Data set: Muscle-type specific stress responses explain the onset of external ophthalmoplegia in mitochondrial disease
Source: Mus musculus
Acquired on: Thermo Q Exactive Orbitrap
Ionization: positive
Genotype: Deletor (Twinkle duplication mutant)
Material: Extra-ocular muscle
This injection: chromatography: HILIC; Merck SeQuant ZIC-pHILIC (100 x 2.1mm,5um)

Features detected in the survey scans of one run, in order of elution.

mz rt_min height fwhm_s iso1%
198.097 12.52 1.3e6 14 7
148.060 12.52 1.1e6 5 -
147.076 12.52 8.9e5 7 -
152.057 12.52 5.5e5 13 -
301.071 12.52 3.0e5 15 12
285.093 12.52 2.2e5 14 18
244.066 12.52 2.0e5 12 -
260.044 12.52 1.4e5 15 -
624.095 12.54 2.4e5 12 -
104.071 12.56 1.9e6 8 -
277.103 12.56 1.4e6 11 13
58.065 12.56 2.8e5 17 -
98.984 12.58 7.5e5 6 -
212.106 12.60 1.2e5 27 -
278.079 12.60 9.0e4 8 -
284.053 12.62 6.3e5 13 10
139.123 12.62 3.8e5 142 -
298.993 12.62 3.6e5 24 -
140.011 12.62 2.9e5 11 -
212.087 12.62 1.2e5 22 -
396.999 12.62 1.0e5 8 -
131.053 12.62 9.6e4 11 -
185.056 12.62 9.2e4 11 -
264.012 12.62 7.9e4 11 -
283.019 12.64 2.0e6 27 8
207.005 12.64 1.6e6 12 6
684.255 12.64 7.8e5 21 29
287.087 12.64 7.2e5 13 13
565.128 12.64 6.8e5 11 25
263.087 12.64 6.0e5 12 14
306.095 12.64 4.1e5 14 -
302.063 12.64 3.4e5 11 -
266.042 12.64 3.3e5 14 -
269.077 12.64 2.1e5 12 19
340.011 12.64 1.9e5 11 -
322.124 12.64 1.9e5 12 -
245.077 12.64 1.8e5 12 -
158.045 12.64 1.8e5 13 -
503.056 12.64 1.8e5 12 -
781.096 12.64 1.6e5 11 -
88.039 12.64 1.5e5 11 -
212.085 12.64 1.3e5 41 -
57.895 12.64 1.3e5 9 -
102.055 12.64 1.2e5 15 -
626.215 12.64 1.2e5 9 -
242.042 12.64 1.0e5 14 -
85.028 12.64 1.0e5 13 -
195.076 12.64 8.9e4 9 -
179.010 12.64 8.4e4 12 -
136.039 12.64 7.6e4 13 -
408.161 12.66 7.0e5 15 17
260.053 12.66 2.4e5 17 20
609.189 12.66 2.3e5 8 22
538.094 12.66 2.1e5 9 -
241.082 12.66 2.1e5 11 -
582.154 12.66 1.7e5 11 18
364.100 12.66 1.3e5 18 -
324.033 12.68 8.9e4 13 -
328.152 12.70 3.3e5 43 -
327.080 12.72 1.8e6 20 14
104.071 12.72 1.8e6 6 -
343.054 12.72 6.2e5 19 10
631.170 12.72 5.6e5 12 26
543.049 12.72 2.9e5 18 -
58.065 12.72 2.8e5 15 -
587.109 12.72 2.5e5 15 -
176.165 12.72 1.8e5 25 -
667.229 12.72 1.1e5 12 -
290.098 12.72 9.5e4 13 -
328.995 12.72 9.0e4 13 -
667.083 12.74 4.5e5 15 25
346.126 12.74 1.2e5 12 -
392.166 12.74 8.1e4 15 -
205.118 12.76 5.3e5 12 11
104.071 12.78 2.0e6 5 -
114.066 12.78 2.0e6 18 -
82.053 12.78 5.6e5 14 -
307.083 12.78 3.6e5 12 25
61.040 12.80 4.5e5 105 -
118.082 12.80 1.2e5 47 -
340.081 12.80 8.0e4 9 -
613.159 12.82 1.8e6 13 24
635.141 12.82 9.9e4 11 -
291.082 12.84 1.4e5 12 -
336.140 12.84 1.2e5 12 -
132.077 12.86 1.5e6 11 -
150.091 12.86 7.0e5 21 -
104.071 12.88 1.8e6 9 -
203.053 12.88 2.3e5 19 -
242.642 12.90 4.0e5 13 27
234.077 12.90 1.7e5 39 -
244.079 12.92 8.0e4 18 -
262.139 12.94 9.5e4 11 -
238.038 12.96 8.2e4 11 -
402.978 12.96 7.6e4 18 -
305.001 12.98 1.3e5 21 -
355.019 12.98 1.2e5 11 -
114.066 13.02 1.9e6 14 -
104.071 13.02 1.9e6 18 -
83.060 13.02 1.8e6 14 -
